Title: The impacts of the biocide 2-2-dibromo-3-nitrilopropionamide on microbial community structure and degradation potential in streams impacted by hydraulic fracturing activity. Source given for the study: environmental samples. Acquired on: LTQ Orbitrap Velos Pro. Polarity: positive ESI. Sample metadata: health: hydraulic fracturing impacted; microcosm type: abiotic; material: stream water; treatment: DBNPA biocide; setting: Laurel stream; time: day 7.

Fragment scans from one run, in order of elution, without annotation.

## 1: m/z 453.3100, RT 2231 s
Mz=209.166 I=11, Mz=210.150 I=3, Mz=226.193 I=5, Mz=336.230 I=11, Mz=417.324 I=3, Mz=435.335 I=100

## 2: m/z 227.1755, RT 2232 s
Mz=94.073 I=3, Mz=104.066 I=4, Mz=117.139 I=4, Mz=118.152 I=3, Mz=120.023 I=4, Mz=155.991 I=3, Mz=164.145 I=6, Mz=210.168 I=100, Mz=211.151 I=4, Mz=211.172 I=4

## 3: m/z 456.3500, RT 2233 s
Mz=209.165 I=15, Mz=210.168 I=18, Mz=211.171 I=8, Mz=226.191 I=5, Mz=227.195 I=5, Mz=337.232 I=9, Mz=338.234 I=15, Mz=419.329 I=7, Mz=437.339 I=100, Mz=456.352 I=69

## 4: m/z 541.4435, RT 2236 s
Mz=201.102 I=100, Mz=202.106 I=4, Mz=337.213 I=4, Mz=425.007 I=3, Mz=453.342 I=7, Mz=506.108 I=5, Mz=523.113 I=38, Mz=523.332 I=12, Mz=524.143 I=5, Mz=524.344 I=20

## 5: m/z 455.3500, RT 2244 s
Mz=209.165 I=21, Mz=210.149 I=5, Mz=210.168 I=20, Mz=226.192 I=7, Mz=227.195 I=7, Mz=336.228 I=8, Mz=337.232 I=21, Mz=418.326 I=8, Mz=436.336 I=83, Mz=455.350 I=100

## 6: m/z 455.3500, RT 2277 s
Mz=209.165 I=23, Mz=210.168 I=22, Mz=226.191 I=8, Mz=227.195 I=7, Mz=336.228 I=8, Mz=337.232 I=23, Mz=418.326 I=8, Mz=436.336 I=85, Mz=437.340 I=7, Mz=455.350 I=100

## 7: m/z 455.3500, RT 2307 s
Mz=209.165 I=24, Mz=210.168 I=23, Mz=226.192 I=8, Mz=227.195 I=8, Mz=336.228 I=9, Mz=337.232 I=24, Mz=418.326 I=8, Mz=436.336 I=100, Mz=437.339 I=10, Mz=455.350 I=100

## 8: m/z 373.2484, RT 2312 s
Mz=172.112 I=3, Mz=228.175 I=13, Mz=245.201 I=20, Mz=337.212 I=25, Mz=355.223 I=83, Mz=373.248 I=100

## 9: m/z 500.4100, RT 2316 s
Mz=249.996 I=21, Mz=337.214 I=14, Mz=338.215 I=15, Mz=369.240 I=63, Mz=455.249 I=16, Mz=455.352 I=18, Mz=482.062 I=17, Mz=482.108 I=31, Mz=482.325 I=100, Mz=482.351 I=33

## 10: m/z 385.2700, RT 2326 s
Mz=275.995 I=38, Mz=277.003 I=100, Mz=334.728 I=12, Mz=353.207 I=32, Mz=362.738 I=45, Mz=367.092 I=13, Mz=367.220 I=8, Mz=368.076 I=42, Mz=368.254 I=11, Mz=376.271 I=18

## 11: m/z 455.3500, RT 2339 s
Mz=209.165 I=23, Mz=210.168 I=23, Mz=226.191 I=8, Mz=227.195 I=8, Mz=336.228 I=8, Mz=337.232 I=23, Mz=418.326 I=8, Mz=436.336 I=94, Mz=437.339 I=10, Mz=455.350 I=100

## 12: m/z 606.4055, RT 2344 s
Mz=221.138 I=3, Mz=265.165 I=4, Mz=309.191 I=5, Mz=353.217 I=4, Mz=397.243 I=3, Mz=429.270 I=2, Mz=473.296 I=5, Mz=517.322 I=6, Mz=561.348 I=100, Mz=562.352 I=23

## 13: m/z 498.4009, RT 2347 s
Mz=245.187 I=3, Mz=255.171 I=8, Mz=337.213 I=12, Mz=354.277 I=2, Mz=355.224 I=12, Mz=453.344 I=5, Mz=454.350 I=7, Mz=471.356 I=9, Mz=481.341 I=100

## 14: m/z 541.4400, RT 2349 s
Mz=201.102 I=100, Mz=202.105 I=2, Mz=412.373 I=6, Mz=471.357 I=3, Mz=472.358 I=11, Mz=473.357 I=2, Mz=522.406 I=5, Mz=523.113 I=46, Mz=524.119 I=6, Mz=524.348 I=4

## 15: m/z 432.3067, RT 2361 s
Mz=210.950 I=8, Mz=320.919 I=41, Mz=321.923 I=9, Mz=322.916 I=33, Mz=369.087 I=22, Mz=387.090 I=43, Mz=396.051 I=14, Mz=414.079 I=80, Mz=414.145 I=100, Mz=415.065 I=12

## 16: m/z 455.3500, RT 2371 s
Mz=209.165 I=25, Mz=210.168 I=24, Mz=226.191 I=9, Mz=227.195 I=8, Mz=336.228 I=9, Mz=337.232 I=24, Mz=418.326 I=9, Mz=436.336 I=100, Mz=437.339 I=11, Mz=455.349 I=100

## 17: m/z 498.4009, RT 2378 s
Mz=255.171 I=9, Mz=337.213 I=18, Mz=354.241 I=5, Mz=355.224 I=12, Mz=454.351 I=6, Mz=471.356 I=8, Mz=481.105 I=8, Mz=481.307 I=11, Mz=481.341 I=100, Mz=482.323 I=9

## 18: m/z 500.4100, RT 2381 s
Mz=337.212 I=17, Mz=338.216 I=10, Mz=355.223 I=14, Mz=356.227 I=8, Mz=369.236 I=8, Mz=482.107 I=10, Mz=482.284 I=17, Mz=482.318 I=46, Mz=482.344 I=100, Mz=483.324 I=9

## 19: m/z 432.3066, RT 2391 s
Mz=210.950 I=20, Mz=320.919 I=98, Mz=321.924 I=16, Mz=322.916 I=86, Mz=333.200 I=21, Mz=387.090 I=84, Mz=396.050 I=22, Mz=414.063 I=75, Mz=414.145 I=100, Mz=415.064 I=18

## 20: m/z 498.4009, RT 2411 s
Mz=337.214 I=23, Mz=354.240 I=10, Mz=355.223 I=13, Mz=382.236 I=17, Mz=454.348 I=46, Mz=480.988 I=10, Mz=481.105 I=30, Mz=481.305 I=41, Mz=481.340 I=100, Mz=482.344 I=17

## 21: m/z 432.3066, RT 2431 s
Mz=208.953 I=20, Mz=210.950 I=15, Mz=320.919 I=100, Mz=322.916 I=61, Mz=387.090 I=79, Mz=388.081 I=18, Mz=396.050 I=52, Mz=414.063 I=82, Mz=414.078 I=79, Mz=414.145 I=42

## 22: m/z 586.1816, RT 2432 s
Mz=337.212 I=10, Mz=344.254 I=8, Mz=355.223 I=9, Mz=358.270 I=6, Mz=468.306 I=13, Mz=469.310 I=5, Mz=541.124 I=100, Mz=567.371 I=14, Mz=567.415 I=4, Mz=568.377 I=13

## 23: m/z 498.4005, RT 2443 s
Mz=241.156 I=17, Mz=337.213 I=46, Mz=355.225 I=14, Mz=369.240 I=63, Mz=454.348 I=14, Mz=467.324 I=50, Mz=481.105 I=23, Mz=481.304 I=45, Mz=481.340 I=100, Mz=482.321 I=14

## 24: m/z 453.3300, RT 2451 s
Mz=209.165 I=12, Mz=210.149 I=3, Mz=226.192 I=6, Mz=336.228 I=13, Mz=417.323 I=3, Mz=435.333 I=100

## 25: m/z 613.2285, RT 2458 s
Mz=337.211 I=11, Mz=355.223 I=8, Mz=368.077 I=6, Mz=481.341 I=8, Mz=505.103 I=30, Mz=568.172 I=100, Mz=581.389 I=12, Mz=594.419 I=32, Mz=595.406 I=35, Mz=596.402 I=6

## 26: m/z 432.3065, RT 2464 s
Mz=208.953 I=8, Mz=320.919 I=50, Mz=322.916 I=34, Mz=387.090 I=47, Mz=387.195 I=7, Mz=388.083 I=8, Mz=396.050 I=28, Mz=414.080 I=100, Mz=414.145 I=21, Mz=415.065 I=6

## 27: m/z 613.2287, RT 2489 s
Mz=337.214 I=19, Mz=481.341 I=14, Mz=505.105 I=52, Mz=567.376 I=14, Mz=581.393 I=14, Mz=589.861 I=18, Mz=590.363 I=84, Mz=590.863 I=15, Mz=594.389 I=100, Mz=595.412 I=49

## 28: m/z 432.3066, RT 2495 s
Mz=209.164 I=7, Mz=210.949 I=7, Mz=320.919 I=39, Mz=322.916 I=30, Mz=333.200 I=6, Mz=336.228 I=7, Mz=387.090 I=37, Mz=396.050 I=22, Mz=414.080 I=100, Mz=414.145 I=12

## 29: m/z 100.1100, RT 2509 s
Mz=50.073 I=5, Mz=51.915 I=7, Mz=56.014 I=6, Mz=58.080 I=6, Mz=60.947 I=6, Mz=71.096 I=6, Mz=72.068 I=100, Mz=79.057 I=6, Mz=83.982 I=7, Mz=93.942 I=6

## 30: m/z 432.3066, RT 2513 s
Mz=208.953 I=12, Mz=210.950 I=13, Mz=318.923 I=17, Mz=320.919 I=100, Mz=322.916 I=90, Mz=334.213 I=18, Mz=336.228 I=36, Mz=354.895 I=16, Mz=415.082 I=22, Mz=415.307 I=15

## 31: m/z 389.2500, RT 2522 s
Mz=337.212 I=3, Mz=338.216 I=3, Mz=339.218 I=14, Mz=355.223 I=2, Mz=356.226 I=4, Mz=357.229 I=24, Mz=369.238 I=7, Mz=370.242 I=7, Mz=371.244 I=100

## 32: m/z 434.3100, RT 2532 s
Mz=182.154 I=3, Mz=209.165 I=29, Mz=210.149 I=18, Mz=226.191 I=46, Mz=228.159 I=5, Mz=325.296 I=4, Mz=326.280 I=8, Mz=335.244 I=7, Mz=336.228 I=100, Mz=417.322 I=51

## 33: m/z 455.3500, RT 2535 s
Mz=209.165 I=21, Mz=210.168 I=20, Mz=226.191 I=7, Mz=227.195 I=7, Mz=336.228 I=8, Mz=337.232 I=22, Mz=418.326 I=8, Mz=436.336 I=100, Mz=437.339 I=7, Mz=455.349 I=90

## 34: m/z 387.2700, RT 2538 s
Mz=210.150 I=2, Mz=227.177 I=4, Mz=228.161 I=3, Mz=242.176 I=3, Mz=337.214 I=41, Mz=355.225 I=32, Mz=369.240 I=100

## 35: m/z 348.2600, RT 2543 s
Mz=226.144 I=4, Mz=276.212 I=13, Mz=282.194 I=7, Mz=284.725 I=4, Mz=290.707 I=16, Mz=330.738 I=10, Mz=339.252 I=30, Mz=339.743 I=100

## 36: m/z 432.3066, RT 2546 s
Mz=208.953 I=12, Mz=210.951 I=16, Mz=318.922 I=13, Mz=320.919 I=100, Mz=322.916 I=71, Mz=334.215 I=11, Mz=336.229 I=14, Mz=415.078 I=9, Mz=415.209 I=13, Mz=415.306 I=14

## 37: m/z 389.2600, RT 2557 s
Mz=279.029 I=3, Mz=280.032 I=6, Mz=337.212 I=2, Mz=339.218 I=16, Mz=356.226 I=3, Mz=357.229 I=24, Mz=369.238 I=7, Mz=370.242 I=3, Mz=371.245 I=100

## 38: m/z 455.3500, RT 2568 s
Mz=209.165 I=22, Mz=210.168 I=20, Mz=226.192 I=8, Mz=227.195 I=7, Mz=336.228 I=8, Mz=337.232 I=22, Mz=418.326 I=8, Mz=436.336 I=100, Mz=437.339 I=9, Mz=455.350 I=91

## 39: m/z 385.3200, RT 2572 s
Mz=226.144 I=16, Mz=240.159 I=18, Mz=277.003 I=18, Mz=334.727 I=7, Mz=335.197 I=10, Mz=353.207 I=100, Mz=357.059 I=17, Mz=367.092 I=10, Mz=367.222 I=51, Mz=368.077 I=37

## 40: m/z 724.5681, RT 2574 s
Mz=337.212 I=7, Mz=498.365 I=7, Mz=525.128 I=7, Mz=563.380 I=7, Mz=580.407 I=10, Mz=608.402 I=20, Mz=680.457 I=8, Mz=681.491 I=21, Mz=689.459 I=18, Mz=707.470 I=100

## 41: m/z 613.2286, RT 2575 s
Mz=337.212 I=22, Mz=368.077 I=45, Mz=369.238 I=14, Mz=413.077 I=14, Mz=505.103 I=55, Mz=568.172 I=86, Mz=581.390 I=24, Mz=590.361 I=22, Mz=590.863 I=12, Mz=595.406 I=100

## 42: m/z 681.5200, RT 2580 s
Mz=209.166 I=2, Mz=336.230 I=4, Mz=337.233 I=3, Mz=435.335 I=7, Mz=436.339 I=12, Mz=453.366 I=3, Mz=454.349 I=2, Mz=644.498 I=2, Mz=662.508 I=12, Mz=681.521 I=100

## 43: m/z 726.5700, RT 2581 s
Mz=337.213 I=5, Mz=338.214 I=6, Mz=499.369 I=5, Mz=581.412 I=5, Mz=609.405 I=14, Mz=670.457 I=7, Mz=681.462 I=7, Mz=682.495 I=15, Mz=690.463 I=16, Mz=708.474 I=100

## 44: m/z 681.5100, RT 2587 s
Mz=209.165 I=2, Mz=336.229 I=3, Mz=337.232 I=3, Mz=435.334 I=7, Mz=436.337 I=12, Mz=453.364 I=2, Mz=454.348 I=2, Mz=644.495 I=2, Mz=662.506 I=13, Mz=681.519 I=100

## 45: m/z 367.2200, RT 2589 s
Mz=209.165 I=8, Mz=236.124 I=4, Mz=245.130 I=10, Mz=254.135 I=2, Mz=349.209 I=11, Mz=349.710 I=5, Mz=357.217 I=6, Mz=357.710 I=4, Mz=358.214 I=100, Mz=358.715 I=39

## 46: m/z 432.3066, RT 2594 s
Mz=320.919 I=18, Mz=322.916 I=16, Mz=352.239 I=9, Mz=386.088 I=5, Mz=387.090 I=43, Mz=388.080 I=8, Mz=396.050 I=17, Mz=409.717 I=10, Mz=414.080 I=100, Mz=414.145 I=8

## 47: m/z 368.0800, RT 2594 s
Mz=209.165 I=3, Mz=245.130 I=3, Mz=322.035 I=2, Mz=349.209 I=4, Mz=350.066 I=100, Mz=358.214 I=35, Mz=358.715 I=15, Mz=359.215 I=8

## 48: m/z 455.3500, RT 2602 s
Mz=209.165 I=22, Mz=210.168 I=21, Mz=226.191 I=8, Mz=227.195 I=7, Mz=336.228 I=8, Mz=337.232 I=23, Mz=418.326 I=8, Mz=436.336 I=100, Mz=437.339 I=8, Mz=455.349 I=93

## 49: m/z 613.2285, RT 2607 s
Mz=201.102 I=7, Mz=337.212 I=17, Mz=355.222 I=10, Mz=368.076 I=23, Mz=369.238 I=18, Mz=505.102 I=32, Mz=563.378 I=8, Mz=568.171 I=44, Mz=581.391 I=21, Mz=595.406 I=100

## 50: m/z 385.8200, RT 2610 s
Mz=175.003 I=3, Mz=277.004 I=4, Mz=341.218 I=6, Mz=350.066 I=12, Mz=353.207 I=11, Mz=357.058 I=5, Mz=367.222 I=7, Mz=368.077 I=100, Mz=368.253 I=6, Mz=369.237 I=3

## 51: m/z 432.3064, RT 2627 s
Mz=320.919 I=13, Mz=322.916 I=12, Mz=332.198 I=3, Mz=369.190 I=3, Mz=387.091 I=16, Mz=387.194 I=4, Mz=396.051 I=6, Mz=414.043 I=3, Mz=414.080 I=100, Mz=414.148 I=4

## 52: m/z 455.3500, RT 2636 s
Mz=209.165 I=24, Mz=210.168 I=23, Mz=226.191 I=8, Mz=227.195 I=8, Mz=336.228 I=8, Mz=337.232 I=24, Mz=418.326 I=8, Mz=436.336 I=100, Mz=437.339 I=9, Mz=455.349 I=100

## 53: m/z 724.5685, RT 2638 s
Mz=337.214 I=8, Mz=371.303 I=11, Mz=453.342 I=10, Mz=471.356 I=18, Mz=481.341 I=20, Mz=525.131 I=18, Mz=581.394 I=16, Mz=681.493 I=11, Mz=697.525 I=14, Mz=707.513 I=100

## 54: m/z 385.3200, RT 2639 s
Mz=175.003 I=18, Mz=277.003 I=33, Mz=334.728 I=14, Mz=350.066 I=13, Mz=353.207 I=60, Mz=357.059 I=23, Mz=367.093 I=21, Mz=367.222 I=26, Mz=368.077 I=100, Mz=368.254 I=17

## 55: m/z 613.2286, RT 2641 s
Mz=337.212 I=20, Mz=355.223 I=9, Mz=368.077 I=10, Mz=369.238 I=17, Mz=505.103 I=18, Mz=563.380 I=11, Mz=568.171 I=17, Mz=581.390 I=22, Mz=594.420 I=9, Mz=595.407 I=100

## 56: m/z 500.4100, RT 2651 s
Mz=283.144 I=40, Mz=311.139 I=23, Mz=337.212 I=20, Mz=355.238 I=24, Mz=369.238 I=33, Mz=465.035 I=51, Mz=482.062 I=100, Mz=482.301 I=33, Mz=482.346 I=32, Mz=483.045 I=58

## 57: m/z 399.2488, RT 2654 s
Mz=240.159 I=60, Mz=291.000 I=14, Mz=333.744 I=58, Mz=337.212 I=33, Mz=347.741 I=16, Mz=354.239 I=46, Mz=367.223 I=14, Mz=382.234 I=100, Mz=390.284 I=44, Mz=390.787 I=9

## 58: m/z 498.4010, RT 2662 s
Mz=337.211 I=19, Mz=355.238 I=40, Mz=454.348 I=41, Mz=465.034 I=21, Mz=480.904 I=100, Mz=481.102 I=19, Mz=481.301 I=32, Mz=481.338 I=34, Mz=482.061 I=41, Mz=483.046 I=26

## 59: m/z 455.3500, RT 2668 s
Mz=209.165 I=24, Mz=210.168 I=22, Mz=226.191 I=8, Mz=227.195 I=7, Mz=336.228 I=8, Mz=337.232 I=23, Mz=418.326 I=9, Mz=436.336 I=98, Mz=437.339 I=9, Mz=455.350 I=100

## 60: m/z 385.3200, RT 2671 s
Mz=175.003 I=14, Mz=277.003 I=18, Mz=312.228 I=17, Mz=353.207 I=38, Mz=367.092 I=17, Mz=367.221 I=17, Mz=368.077 I=58, Mz=375.760 I=100, Mz=376.261 I=50, Mz=376.764 I=12

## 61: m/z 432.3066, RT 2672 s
Mz=208.953 I=3, Mz=210.950 I=4, Mz=320.919 I=16, Mz=322.916 I=10, Mz=386.087 I=4, Mz=387.090 I=30, Mz=387.195 I=6, Mz=396.050 I=8, Mz=414.080 I=100, Mz=414.146 I=4

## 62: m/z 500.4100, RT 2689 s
Mz=283.144 I=28, Mz=337.212 I=34, Mz=369.238 I=37, Mz=465.035 I=38, Mz=468.305 I=28, Mz=482.062 I=100, Mz=482.322 I=77, Mz=483.043 I=37, Mz=483.067 I=21, Mz=483.317 I=34

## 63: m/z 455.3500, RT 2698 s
Mz=209.165 I=23, Mz=210.168 I=22, Mz=226.191 I=8, Mz=227.195 I=8, Mz=336.228 I=8, Mz=337.232 I=24, Mz=418.326 I=7, Mz=436.336 I=100, Mz=437.339 I=10, Mz=455.350 I=95

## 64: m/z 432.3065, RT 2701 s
Mz=208.954 I=2, Mz=210.950 I=3, Mz=320.919 I=15, Mz=321.922 I=3, Mz=322.916 I=11, Mz=387.091 I=15, Mz=387.135 I=3, Mz=387.195 I=4, Mz=396.050 I=3, Mz=414.080 I=100

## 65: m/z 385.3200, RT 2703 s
Mz=175.003 I=24, Mz=275.995 I=13, Mz=277.003 I=23, Mz=350.066 I=15, Mz=353.207 I=74, Mz=367.092 I=39, Mz=367.221 I=26, Mz=368.077 I=100, Mz=368.254 I=24, Mz=375.760 I=40

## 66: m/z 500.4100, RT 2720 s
Mz=259.201 I=22, Mz=283.144 I=10, Mz=337.212 I=52, Mz=355.223 I=19, Mz=369.238 I=100, Mz=465.035 I=15, Mz=468.306 I=43, Mz=482.061 I=47, Mz=482.322 I=57, Mz=483.044 I=16

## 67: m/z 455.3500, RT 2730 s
Mz=209.165 I=22, Mz=210.168 I=21, Mz=226.191 I=8, Mz=227.195 I=7, Mz=336.228 I=8, Mz=337.232 I=21, Mz=418.326 I=7, Mz=436.336 I=100, Mz=437.339 I=11, Mz=455.349 I=93

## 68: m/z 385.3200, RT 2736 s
Mz=175.003 I=41, Mz=277.003 I=28, Mz=353.207 I=91, Mz=357.059 I=15, Mz=362.771 I=13, Mz=367.092 I=27, Mz=367.221 I=19, Mz=368.077 I=100, Mz=368.254 I=19, Mz=375.759 I=15

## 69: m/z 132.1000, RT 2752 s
Mz=64.985 I=5, Mz=73.941 I=4, Mz=75.040 I=5, Mz=88.076 I=100, Mz=94.054 I=5, Mz=105.999 I=5, Mz=110.856 I=5, Mz=114.091 I=15, Mz=117.995 I=6, Mz=128.940 I=5

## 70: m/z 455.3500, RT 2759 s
Mz=209.165 I=23, Mz=210.168 I=21, Mz=226.191 I=8, Mz=227.195 I=7, Mz=336.228 I=8, Mz=337.232 I=23, Mz=418.326 I=8, Mz=436.336 I=100, Mz=437.339 I=9, Mz=455.349 I=99

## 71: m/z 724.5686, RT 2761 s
Mz=505.103 I=12, Mz=506.107 I=24, Mz=523.114 I=40, Mz=524.117 I=100, Mz=631.155 I=6, Mz=679.411 I=8, Mz=706.202 I=9, Mz=706.451 I=2

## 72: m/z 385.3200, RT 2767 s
Mz=175.003 I=39, Mz=210.079 I=14, Mz=277.003 I=17, Mz=298.176 I=15, Mz=350.065 I=12, Mz=353.207 I=56, Mz=357.059 I=19, Mz=367.092 I=20, Mz=367.221 I=23, Mz=368.076 I=100

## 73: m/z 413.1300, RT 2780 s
Mz=331.746 I=12, Mz=337.212 I=4, Mz=340.751 I=18, Mz=341.253 I=4, Mz=395.066 I=8, Mz=395.124 I=10, Mz=395.278 I=37, Mz=395.780 I=8, Mz=404.283 I=100, Mz=404.785 I=26

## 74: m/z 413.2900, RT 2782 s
Mz=331.746 I=17, Mz=337.212 I=6, Mz=340.751 I=24, Mz=341.253 I=7, Mz=395.067 I=7, Mz=395.124 I=10, Mz=395.278 I=56, Mz=395.780 I=19, Mz=404.283 I=100, Mz=404.785 I=57

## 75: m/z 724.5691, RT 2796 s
Mz=310.187 I=4, Mz=505.102 I=11, Mz=506.105 I=23, Mz=523.113 I=39, Mz=524.117 I=100, Mz=631.151 I=5, Mz=650.903 I=5, Mz=679.411 I=21, Mz=706.198 I=8, Mz=709.358 I=7

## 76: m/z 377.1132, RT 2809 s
Mz=303.040 I=3, Mz=321.051 I=12, Mz=331.071 I=20, Mz=349.082 I=100, Mz=377.113 I=48

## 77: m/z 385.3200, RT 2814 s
Mz=175.003 I=21, Mz=240.160 I=13, Mz=298.176 I=18, Mz=334.728 I=17, Mz=353.207 I=54, Mz=357.059 I=24, Mz=367.092 I=20, Mz=367.221 I=25, Mz=368.077 I=100, Mz=368.254 I=18

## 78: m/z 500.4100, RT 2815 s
Mz=283.145 I=18, Mz=337.212 I=23, Mz=369.217 I=25, Mz=369.238 I=22, Mz=377.113 I=100, Mz=455.247 I=15, Mz=465.035 I=13, Mz=482.062 I=68, Mz=482.323 I=39, Mz=483.042 I=13

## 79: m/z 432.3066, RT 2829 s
Mz=320.919 I=24, Mz=322.916 I=17, Mz=369.190 I=5, Mz=386.088 I=4, Mz=387.090 I=35, Mz=387.174 I=6, Mz=387.195 I=18, Mz=396.051 I=4, Mz=414.080 I=100, Mz=414.148 I=5

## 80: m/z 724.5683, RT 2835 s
Mz=336.217 I=3, Mz=505.102 I=9, Mz=506.106 I=26, Mz=523.113 I=39, Mz=524.117 I=100, Mz=596.928 I=2, Mz=631.153 I=7, Mz=650.902 I=4, Mz=679.410 I=12, Mz=706.201 I=4

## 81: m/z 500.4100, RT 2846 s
Mz=242.154 I=16, Mz=283.144 I=12, Mz=337.213 I=14, Mz=369.217 I=100, Mz=370.221 I=12, Mz=377.113 I=39, Mz=482.061 I=49, Mz=482.299 I=22, Mz=482.324 I=44, Mz=482.353 I=17

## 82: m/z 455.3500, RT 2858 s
Mz=209.165 I=23, Mz=210.168 I=22, Mz=226.192 I=8, Mz=227.195 I=8, Mz=336.228 I=8, Mz=337.232 I=23, Mz=418.326 I=8, Mz=436.336 I=99, Mz=437.339 I=10, Mz=455.350 I=100

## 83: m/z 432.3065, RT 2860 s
Mz=318.923 I=5, Mz=320.919 I=27, Mz=322.916 I=24, Mz=386.087 I=9, Mz=387.090 I=56, Mz=387.175 I=9, Mz=387.195 I=18, Mz=396.050 I=5, Mz=414.080 I=100, Mz=414.147 I=6

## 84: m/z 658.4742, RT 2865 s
Mz=380.962 I=6, Mz=453.335 I=9, Mz=505.103 I=13, Mz=550.159 I=15, Mz=613.032 I=11, Mz=613.172 I=100, Mz=623.110 I=33, Mz=641.132 I=18, Mz=648.729 I=6, Mz=658.474 I=7

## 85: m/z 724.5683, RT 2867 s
Mz=384.172 I=5, Mz=505.103 I=8, Mz=506.107 I=28, Mz=523.114 I=37, Mz=524.117 I=100, Mz=650.900 I=12, Mz=651.402 I=5, Mz=679.411 I=23, Mz=706.199 I=4, Mz=709.023 I=4

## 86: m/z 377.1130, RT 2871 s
Mz=303.040 I=3, Mz=321.051 I=13, Mz=331.071 I=22, Mz=349.082 I=100, Mz=377.113 I=66

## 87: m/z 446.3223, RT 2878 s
Mz=159.101 I=15, Mz=233.138 I=32, Mz=271.111 I=9, Mz=327.138 I=9, Mz=345.149 I=11, Mz=401.175 I=100, Mz=428.040 I=7, Mz=429.070 I=11, Mz=429.268 I=9, Mz=430.089 I=9

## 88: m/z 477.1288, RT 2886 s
Mz=337.206 I=3, Mz=368.076 I=19, Mz=384.050 I=100, Mz=405.088 I=4, Mz=442.076 I=3, Mz=449.075 I=3, Mz=450.059 I=5, Mz=459.040 I=3, Mz=459.098 I=27, Mz=460.084 I=6

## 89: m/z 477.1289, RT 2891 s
Mz=337.227 I=9, Mz=368.890 I=9, Mz=369.078 I=9, Mz=384.050 I=100, Mz=385.053 I=94, Mz=385.079 I=8, Mz=420.169 I=8, Mz=421.984 I=7, Mz=450.102 I=8, Mz=460.101 I=41

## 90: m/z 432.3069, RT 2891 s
Mz=320.919 I=7, Mz=321.922 I=3, Mz=322.916 I=6, Mz=332.197 I=5, Mz=333.200 I=3, Mz=387.091 I=17, Mz=387.174 I=3, Mz=387.195 I=9, Mz=414.063 I=99, Mz=414.078 I=100

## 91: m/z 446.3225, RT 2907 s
Mz=271.112 I=8, Mz=327.138 I=10, Mz=345.147 I=9, Mz=401.175 I=100, Mz=428.057 I=21, Mz=428.111 I=13, Mz=429.071 I=41, Mz=429.269 I=17, Mz=430.089 I=9, Mz=437.823 I=13

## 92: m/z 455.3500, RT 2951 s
Mz=209.165 I=24, Mz=210.168 I=22, Mz=226.192 I=8, Mz=227.195 I=8, Mz=336.228 I=8, Mz=337.232 I=24, Mz=418.326 I=8, Mz=436.336 I=100, Mz=437.340 I=9, Mz=455.350 I=97

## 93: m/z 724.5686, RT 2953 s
Mz=505.102 I=13, Mz=506.105 I=28, Mz=523.112 I=42, Mz=524.116 I=100, Mz=679.409 I=4, Mz=706.202 I=5

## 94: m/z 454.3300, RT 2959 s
Mz=209.165 I=34, Mz=210.149 I=7, Mz=210.168 I=4, Mz=226.192 I=11, Mz=326.280 I=3, Mz=336.228 I=21, Mz=337.232 I=5, Mz=417.323 I=5, Mz=435.333 I=100, Mz=436.337 I=57

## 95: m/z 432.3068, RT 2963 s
Mz=210.950 I=2, Mz=320.919 I=11, Mz=322.916 I=7, Mz=333.201 I=2, Mz=387.090 I=14, Mz=387.195 I=6, Mz=414.080 I=100, Mz=414.148 I=2, Mz=414.233 I=4

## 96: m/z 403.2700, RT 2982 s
Mz=337.212 I=3, Mz=338.216 I=5, Mz=339.219 I=16, Mz=369.238 I=8, Mz=370.242 I=19, Mz=371.244 I=100, Mz=385.260 I=4

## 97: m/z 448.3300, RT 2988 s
Mz=205.133 I=24, Mz=315.192 I=29, Mz=329.207 I=100, Mz=343.223 I=40, Mz=369.924 I=21, Mz=377.056 I=27, Mz=385.234 I=88, Mz=403.093 I=83, Mz=403.233 I=28, Mz=430.219 I=51

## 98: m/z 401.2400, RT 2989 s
Mz=210.149 I=12, Mz=227.176 I=5, Mz=228.160 I=6, Mz=242.175 I=11, Mz=259.202 I=2, Mz=337.213 I=52, Mz=338.216 I=2, Mz=369.239 I=100, Mz=370.242 I=11, Mz=383.255 I=5

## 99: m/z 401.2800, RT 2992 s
Mz=210.149 I=8, Mz=227.176 I=4, Mz=228.160 I=5, Mz=242.175 I=9, Mz=259.202 I=2, Mz=337.212 I=47, Mz=369.238 I=100, Mz=370.242 I=3, Mz=383.254 I=6

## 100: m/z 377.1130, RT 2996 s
Mz=303.040 I=3, Mz=321.051 I=13, Mz=331.071 I=20, Mz=349.082 I=100, Mz=377.113 I=61

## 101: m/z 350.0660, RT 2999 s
Mz=303.040 I=9, Mz=304.024 I=10, Mz=321.051 I=28, Mz=322.034 I=100, Mz=331.071 I=7, Mz=350.066 I=57

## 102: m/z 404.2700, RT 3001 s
Mz=338.216 I=5, Mz=339.218 I=3, Mz=340.221 I=14, Mz=370.242 I=13, Mz=371.245 I=13, Mz=372.247 I=100, Mz=386.263 I=5

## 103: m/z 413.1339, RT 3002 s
Mz=271.166 I=14, Mz=272.169 I=24, Mz=306.076 I=11, Mz=378.117 I=12, Mz=395.066 I=61, Mz=396.069 I=100, Mz=396.127 I=98, Mz=404.784 I=64, Mz=405.284 I=8, Mz=413.131 I=12

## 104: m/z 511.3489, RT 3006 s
Mz=393.286 I=10, Mz=401.265 I=100, Mz=475.364 I=17, Mz=479.773 I=5, Mz=480.274 I=3, Mz=488.777 I=20, Mz=489.279 I=15, Mz=493.066 I=3, Mz=493.102 I=3, Mz=493.375 I=12

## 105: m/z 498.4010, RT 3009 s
Mz=337.213 I=8, Mz=382.235 I=5, Mz=391.745 I=5, Mz=406.084 I=5, Mz=454.348 I=15, Mz=480.986 I=6, Mz=481.130 I=100, Mz=481.303 I=18, Mz=481.338 I=13, Mz=482.345 I=6

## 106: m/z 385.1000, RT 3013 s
Mz=226.144 I=15, Mz=240.159 I=15, Mz=242.175 I=18, Mz=243.179 I=31, Mz=335.196 I=13, Mz=353.207 I=100, Mz=356.055 I=19, Mz=366.211 I=14, Mz=367.223 I=42, Mz=368.076 I=48

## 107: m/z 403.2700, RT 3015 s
Mz=337.212 I=3, Mz=338.215 I=4, Mz=339.218 I=14, Mz=369.238 I=7, Mz=370.242 I=15, Mz=371.244 I=100, Mz=385.260 I=5

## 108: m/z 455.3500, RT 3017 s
Mz=209.165 I=25, Mz=210.168 I=22, Mz=226.191 I=8, Mz=227.195 I=8, Mz=336.228 I=9, Mz=337.232 I=24, Mz=418.326 I=9, Mz=436.336 I=100, Mz=437.339 I=10, Mz=455.349 I=98

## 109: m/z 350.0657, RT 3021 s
Mz=304.024 I=11, Mz=322.034 I=100, Mz=350.066 I=31

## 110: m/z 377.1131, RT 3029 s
Mz=303.040 I=3, Mz=321.051 I=13, Mz=331.071 I=21, Mz=349.082 I=100, Mz=377.113 I=69

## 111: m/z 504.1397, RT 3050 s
Mz=411.061 I=13, Mz=411.098 I=19, Mz=458.135 I=7, Mz=459.139 I=77, Mz=459.280 I=100, Mz=485.076 I=14, Mz=485.118 I=4, Mz=485.909 I=8, Mz=486.087 I=5, Mz=486.109 I=8

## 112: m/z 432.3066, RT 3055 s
Mz=267.123 I=4, Mz=320.919 I=18, Mz=322.916 I=11, Mz=386.088 I=5, Mz=387.090 I=47, Mz=387.174 I=9, Mz=387.194 I=28, Mz=414.080 I=100, Mz=414.146 I=6, Mz=414.232 I=8

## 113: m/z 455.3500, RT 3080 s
Mz=209.165 I=24, Mz=210.168 I=22, Mz=226.191 I=8, Mz=227.195 I=8, Mz=336.228 I=8, Mz=337.232 I=24, Mz=418.326 I=8, Mz=436.336 I=100, Mz=437.339 I=10, Mz=455.349 I=94

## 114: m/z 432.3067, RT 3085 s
Mz=208.953 I=3, Mz=320.919 I=14, Mz=322.916 I=12, Mz=386.088 I=5, Mz=387.090 I=38, Mz=387.175 I=8, Mz=387.195 I=24, Mz=414.080 I=100, Mz=414.147 I=3, Mz=414.231 I=4

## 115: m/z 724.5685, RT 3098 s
Mz=505.103 I=13, Mz=506.107 I=33, Mz=523.114 I=44, Mz=524.117 I=100, Mz=616.170 I=3, Mz=631.155 I=3, Mz=651.406 I=2, Mz=679.116 I=3, Mz=679.411 I=8, Mz=706.202 I=5

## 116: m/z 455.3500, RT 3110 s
Mz=209.165 I=23, Mz=210.168 I=23, Mz=226.191 I=8, Mz=227.195 I=7, Mz=336.228 I=8, Mz=337.232 I=24, Mz=418.326 I=8, Mz=436.336 I=100, Mz=437.339 I=10, Mz=455.349 I=95

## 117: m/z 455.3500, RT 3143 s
Mz=209.165 I=22, Mz=210.168 I=22, Mz=226.191 I=7, Mz=227.195 I=7, Mz=336.228 I=8, Mz=337.232 I=23, Mz=418.326 I=7, Mz=436.336 I=100, Mz=437.339 I=9, Mz=455.349 I=94

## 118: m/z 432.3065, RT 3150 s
Mz=267.123 I=6, Mz=320.919 I=18, Mz=322.916 I=15, Mz=332.197 I=6, Mz=340.259 I=4, Mz=387.090 I=32, Mz=387.175 I=7, Mz=387.194 I=26, Mz=414.080 I=100, Mz=414.232 I=20
